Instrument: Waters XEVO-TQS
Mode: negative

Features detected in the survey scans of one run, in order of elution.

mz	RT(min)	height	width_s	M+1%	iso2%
201.022	11.92	1.6e6	13	-	-
117.089	11.92	1.6e6	18	-	-
76.689	11.96	7.6e6	92	-	-
94.488	11.96	6.7e6	108	-	-
119.073	11.96	6.6e6	95	-	-
118.945	11.96	6.1e6	129	-	-
118.881	11.96	6.0e6	87	-	-
76.497	11.96	5.7e6	32	-	-
255.694	11.96	4.7e6	79	-	-
310.941	11.96	4.3e6	100	-	-
76.433	11.96	4.0e6	116	-	-
420.919	11.96	3.2e6	74	-	-
154.414	11.96	3.1e6	55	-	-
338.597	11.96	3.1e6	29	-	-
420.727	11.96	2.8e6	171	-	-
297.050	11.96	2.4e6	40	-	-
451.966	11.96	1.9e6	21	-	-
198.909	11.96	1.9e6	16	-	-
292.697	11.96	1.7e6	29	-	-
439.035	11.96	1.6e6	18	-	-
232.455	11.96	1.5e6	18	-	-
77.009	12.01	8.6e6	63	-	-
77.073	12.01	8.3e6	45	-	-
95.256	12.01	8.1e6	42	-	-
76.881	12.01	7.6e6	61	-	-
76.625	12.01	7.6e6	45	-	-
76.817	12.01	7.5e6	53	-	-
119.201	12.01	6.3e6	37	-	-
95.320	12.01	5.4e6	34	-	-
264.785	12.01	4.1e6	29	-	-
310.813	12.01	3.9e6	134	-	-
77.265	12.01	3.6e6	100	-	-
179.767	12.01	3.4e6	82	-	-
480.387	12.01	2.9e6	26	-	-
242.186	12.01	2.7e6	32	-	-
292.889	12.01	2.6e6	16	-	-
498.695	12.01	2.1e6	137	-	-
280.789	12.01	2.1e6	32	-	-
240.714	12.01	1.5e6	24	-	-
172.788	12.05	8.6e6	105	-	-
